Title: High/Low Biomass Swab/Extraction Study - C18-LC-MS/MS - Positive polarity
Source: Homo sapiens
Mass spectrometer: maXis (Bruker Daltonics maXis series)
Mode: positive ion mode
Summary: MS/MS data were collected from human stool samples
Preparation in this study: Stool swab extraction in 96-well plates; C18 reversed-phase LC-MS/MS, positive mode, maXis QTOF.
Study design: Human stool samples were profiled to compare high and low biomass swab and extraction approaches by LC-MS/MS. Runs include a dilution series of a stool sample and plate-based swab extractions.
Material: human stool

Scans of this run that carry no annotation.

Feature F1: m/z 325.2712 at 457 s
STRONG [over 50%]	325.270
MEDIUM [15 to 50%]	307.274	285.347	285.276	267.264	224.242	208.172	159.089	137.141
WEAK [up to 15%]	307.299	304.291	301.068	280.235	270.085	255.133	253.247	253.146	251.006	249.254	247.243	237.221	211.230	208.910	201.184	199.158	188.164	186.086	185.130	171.143	171.101	155.176	145.075	141.123	111.120	109.107	98.986

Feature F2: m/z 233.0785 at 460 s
STRONG [over 50%]	233.082
MEDIUM [15 to 50%]	172.096
WEAK [up to 15%]	201.127	193.083	179.107	179.000	175.096	172.971	163.116	163.076	153.002	145.166	122.086	118.973	105.031	94.039

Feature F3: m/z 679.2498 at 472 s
STRONG [over 50%]	365.134
MEDIUM [15 to 50%]	366.139	337.103
WEAK [up to 15%]	677.468	677.458	677.360	676.509	676.434	676.382	621.413	564.377	523.327	507.731	499.317	415.312	373.231	368.453	367.139	366.041	365.235	339.111	338.108	337.146	316.232	309.281	304.128	288.709	284.213	265.189	261.114	256.134	242.164	225.088	213.013	196.125	179.152

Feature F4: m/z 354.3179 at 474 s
STRONG [over 50%]	354.320	331.306
MEDIUM [15 to 50%]	352.357	352.324	352.189	339.229	338.285	336.324	327.126	317.256	313.295	309.310	301.289	299.789	295.276	295.088	295.051	293.264	255.133	254.099	241.151	231.121	171.086	169.144	169.056	147.082	131.084	128.103	127.099	115.089	111.122	109.103	99.057	97.104	93.035	89.042

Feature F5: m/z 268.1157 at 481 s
STRONG [over 50%]	268.119	186.111	101.060
MEDIUM [15 to 50%]	249.185	228.150	211.149	211.108	209.112	208.097	206.097	194.151	194.084	172.096	167.120	152.108	107.087	97.063
WEAK [up to 15%]	264.736	252.131	249.144	207.069	95.085

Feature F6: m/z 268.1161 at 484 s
STRONG [over 50%]	268.120	186.112
MEDIUM [15 to 50%]	261.855	249.144	224.117	208.097	189.090	186.159	181.113	177.872	173.107	172.098	171.091	163.073	153.159	149.058	141.094	135.965	107.085	101.059	98.984	87.045
WEAK [up to 15%]	185.117	140.064	120.132	97.104

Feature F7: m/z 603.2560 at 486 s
STRONG [over 50%]	366.141	365.136
MEDIUM [15 to 50%]	600.456	367.146	337.104	261.110
WEAK [up to 15%]	601.441	600.616	600.411	584.442	529.431	446.306	434.329	419.231	398.346	381.104	353.301	339.910	325.191	307.187	263.163	262.114	231.944	220.123	217.148	200.052	189.057	179.179	177.114	175.135	167.107	162.911	161.069	133.075	117.092	103.040

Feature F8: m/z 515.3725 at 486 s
STRONG [over 50%]	515.373	513.365	512.421	498.381	493.347	455.354	437.268	418.263	405.325	365.140	346.251	306.173	284.160	283.157	260.143	257.251	221.192	205.108	191.180	177.114	163.111	139.108	86.097
MEDIUM [15 to 50%]	497.376	472.300	373.205	357.759	239.163	219.168	189.175	187.147	177.061	175.154	163.147	109.103	98.072

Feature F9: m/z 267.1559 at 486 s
STRONG [over 50%]	267.155
MEDIUM [15 to 50%]	186.113
WEAK [up to 15%]	265.170	265.137	250.253	249.207	249.144	237.285	225.154	213.138	211.121	211.104	209.094	208.100	204.988	187.902	187.123	183.120	172.117	172.094	170.117	159.076	113.061	99.120	98.998	95.085	85.100

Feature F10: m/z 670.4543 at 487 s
STRONG [over 50%]	670.453
MEDIUM [15 to 50%]	668.937	668.492	668.432	667.978	667.507	667.457	655.449	337.108	186.127	139.077	117.091
WEAK [up to 15%]	668.735	651.490	582.425	573.577	573.106	494.769	479.329	468.332	427.264	423.168	389.769	325.199	286.066	244.172	243.025	225.112	215.148	183.214	157.104	143.111	115.075	99.118	90.063	87.040

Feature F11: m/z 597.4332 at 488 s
STRONG [over 50%]	597.431
MEDIUM [15 to 50%]	366.133	365.139
WEAK [up to 15%]	595.386	537.357	522.259	520.280	451.280	445.370	441.242	408.275	401.299	380.239	368.342	315.289	303.300	300.212	275.054	268.157	261.132	261.106	255.212	255.104	253.222	253.013	244.164	204.101	186.113	171.921	157.121	149.136	147.120	144.112	102.063	93.067	74.901

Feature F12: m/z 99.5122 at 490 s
STRONG [over 50%]	98.011	88.502
WEAK [up to 15%]	87.748

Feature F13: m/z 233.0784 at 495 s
STRONG [over 50%]	233.080
WEAK [up to 15%]	216.144	215.222	215.155	215.099	214.141	192.142	190.127	189.944	173.097	172.927	172.097	165.945	156.084	153.091	150.075	149.071	139.073	126.966	108.044	97.037	87.059	87.044	74.934

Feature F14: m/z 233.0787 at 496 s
STRONG [over 50%]	233.079
MEDIUM [15 to 50%]	172.096
WEAK [up to 15%]	218.095	217.113	211.025	204.770	188.093	174.074	173.101	130.085	123.089	118.064	107.963	87.043

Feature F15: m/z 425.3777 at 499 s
STRONG [over 50%]	425.373
MEDIUM [15 to 50%]	423.358	407.364	403.801	359.205	354.779	341.196	309.338	285.256	244.285	241.197	231.216	206.199	205.195	191.183	187.148	163.081	161.132	137.132	135.118	133.099	123.116	119.085	109.098	97.100	95.085
WEAK [up to 15%]	403.266	388.382	231.871	211.085	207.178	193.160	191.140	180.991	175.077	131.086

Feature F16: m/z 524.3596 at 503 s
STRONG [over 50%]	524.360
WEAK [up to 15%]	522.850	521.880	514.866	513.867	513.375	485.362	447.296	427.314	365.135	301.222	281.196	273.198	268.092	262.947	243.172	236.083	231.197	215.166	214.157	193.152	185.133	175.127	174.158	173.156	115.110	81.031

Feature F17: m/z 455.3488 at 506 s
STRONG [over 50%]	455.355
MEDIUM [15 to 50%]	453.335	437.338	233.202	225.105	172.101	163.074
WEAK [up to 15%]	453.796	453.433	453.286	452.468	452.405	438.886	435.353	434.192	431.355	420.673	408.227	399.358	398.778	391.333	325.255	322.182	286.120	283.055	265.150	262.110	252.081	247.090	242.845	217.194	217.083	199.110	194.054	135.074	101.058

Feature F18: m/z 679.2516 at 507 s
STRONG [over 50%]	365.136
MEDIUM [15 to 50%]	366.138	337.105
WEAK [up to 15%]	677.495	646.644	616.423	582.536	495.258	489.319	383.137	367.229	367.138	366.214	363.111	340.346	338.107	337.239	335.114	327.085	301.150	284.706	267.227	266.265	262.193	261.123	256.857	237.160	227.157	224.046	200.136	189.019	185.106	181.116	101.062	87.042	83.051

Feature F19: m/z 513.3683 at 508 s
STRONG [over 50%]	511.393	469.380	267.155	185.138	173.154	117.095	115.113
MEDIUM [15 to 50%]	510.398	469.758	429.272	403.218	399.338	355.277	328.145	316.155	313.273	293.226	244.177	234.068	233.072	214.154	193.147	193.122	186.140	175.136	174.157	172.164	163.076	157.122	128.087	123.096	119.081	117.117	116.119	115.074	95.094

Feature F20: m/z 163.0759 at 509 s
STRONG [over 50%]	163.078	148.101	134.068	127.078	109.949	106.036
MEDIUM [15 to 50%]	130.018	126.960	105.032
WEAK [up to 15%]	141.123	91.911

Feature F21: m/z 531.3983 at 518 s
STRONG [over 50%]	531.392	529.370	486.374	460.232	291.226	261.207	187.102	175.133	174.158	173.153	167.081	117.089
MEDIUM [15 to 50%]	503.346	491.318	489.323	411.375	364.336	359.249	352.793	342.319	325.137	301.130	277.218	273.138	272.196	260.083	258.127	253.108	229.106	226.068	215.134	191.110	184.884	177.143	173.171	115.113

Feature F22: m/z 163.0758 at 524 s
STRONG [over 50%]	106.036	105.035
MEDIUM [15 to 50%]	135.090	135.000	124.084	123.094	123.078	115.965
WEAK [up to 15%]	138.820

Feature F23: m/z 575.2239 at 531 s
STRONG [over 50%]	365.135	337.103
MEDIUM [15 to 50%]	573.398	564.893	443.292	405.321	357.289	348.278	341.161	339.111	338.104	337.153	322.076	305.844	295.235	277.221	269.722	265.245	265.160	261.110	244.183	234.958	233.175	232.180	231.203	227.128	216.071	206.095	191.162	175.125	174.160	157.084	115.112	102.088	90.979
WEAK [up to 15%]	117.085

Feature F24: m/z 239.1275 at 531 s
STRONG [over 50%]	172.099	163.074	105.030
MEDIUM [15 to 50%]	222.128	203.063	198.996	197.138	185.111	183.091	182.185	169.061	164.078	158.080	133.085	117.093	110.150	87.046
WEAK [up to 15%]	214.983	162.964	147.125

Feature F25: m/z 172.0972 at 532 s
STRONG [over 50%]	172.095	87.043
MEDIUM [15 to 50%]	144.033	132.073	131.929	112.076	108.090

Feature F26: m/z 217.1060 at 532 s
STRONG [over 50%]	217.107
MEDIUM [15 to 50%]	201.102	200.074	199.139	178.097	176.123	176.098	174.119	173.076	163.051	161.102	159.092	157.127	150.931	148.983	133.880	123.074	80.948

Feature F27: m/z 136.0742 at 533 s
STRONG [over 50%]	136.076	96.066	95.061	94.068
MEDIUM [15 to 50%]	96.080

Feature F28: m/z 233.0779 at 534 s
STRONG [over 50%]	233.080
MEDIUM [15 to 50%]	172.098
WEAK [up to 15%]	217.098	217.075	216.112	193.064	192.109	191.897	191.151	190.114	189.125	186.887	175.148	174.108	174.082	173.107	167.048	153.098	149.083	141.917	138.095	134.098	130.088	87.042

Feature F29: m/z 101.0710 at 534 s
STRONG [over 50%]	101.070
MEDIUM [15 to 50%]	84.614

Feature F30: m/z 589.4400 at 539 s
STRONG [over 50%]	587.923	587.474	337.103	277.102	175.132	173.157	117.092	115.114	99.081
MEDIUM [15 to 50%]	587.411	586.928	561.279	557.296	553.941	545.327	515.386	489.324	475.473	425.270	380.310	365.142	364.093	349.250	349.188	275.044	251.154	213.109	203.163	189.038	172.099	168.065	130.826	118.096	115.076	97.102	97.061

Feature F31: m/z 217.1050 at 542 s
STRONG [over 50%]	217.103
MEDIUM [15 to 50%]	172.099	119.088
WEAK [up to 15%]	204.102	199.097	188.121	183.131	177.117	176.108	174.103	158.079	157.993	124.091	90.976

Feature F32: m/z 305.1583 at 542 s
STRONG [over 50%]	305.156
WEAK [up to 15%]	303.238	303.147	261.103	251.173	250.191	249.138	246.937	238.076	235.144	234.132	227.134	220.064	207.138	167.110	166.099	155.980	129.061

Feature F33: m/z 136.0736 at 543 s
STRONG [over 50%]	136.074	119.062	110.085	93.060
WEAK [up to 15%]	109.072

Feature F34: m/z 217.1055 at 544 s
STRONG [over 50%]	217.103
MEDIUM [15 to 50%]	175.976	105.046	93.958	90.979
WEAK [up to 15%]	197.233	184.128	177.082	176.090	173.113	160.079	158.078	150.075	136.111	134.108	128.046	86.058	80.944

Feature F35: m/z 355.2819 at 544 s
STRONG [over 50%]	355.283	353.354
MEDIUM [15 to 50%]	125.083
WEAK [up to 15%]	353.754	353.316	353.234	352.681	340.376	340.350	339.247	337.280	337.254	337.130	336.298	334.871	332.343	331.307	313.252	311.180	303.297	296.213	292.254	285.133	272.082	270.104	268.216	254.096	226.197	226.131	212.022	172.099	144.119

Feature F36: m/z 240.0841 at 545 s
STRONG [over 50%]	240.083	172.097	158.081
MEDIUM [15 to 50%]	221.165	212.126	211.126	200.099	194.079	173.097	164.073	163.073	161.872	117.094	114.090	105.033	100.067	99.081	81.070	80.946
WEAK [up to 15%]	197.124	172.135	163.205	87.046

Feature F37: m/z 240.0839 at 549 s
STRONG [over 50%]	240.083	163.077
MEDIUM [15 to 50%]	228.127	221.989	172.098	164.088	158.084	154.054	141.168	105.034
WEAK [up to 15%]	198.772	181.210	177.114	174.865	172.224	125.098	123.054	118.075	114.952	80.950

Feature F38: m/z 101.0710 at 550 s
STRONG [over 50%]	101.071
WEAK [up to 15%]	101.268	101.160	100.088

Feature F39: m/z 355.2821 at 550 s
STRONG [over 50%]	355.278
MEDIUM [15 to 50%]	353.351	338.339	191.116	173.097	141.106	124.086	100.075
WEAK [up to 15%]	353.256	352.898	312.932	311.344	310.352	308.185	297.158	296.901	295.085	294.129	266.311	254.099	252.188	226.957	217.884	217.101	217.075	190.904	184.886	183.182	162.906	139.143	105.033	96.918	95.085

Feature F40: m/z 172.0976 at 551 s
STRONG [over 50%]	172.094
MEDIUM [15 to 50%]	168.049	146.068	130.070	111.058	100.115	87.044
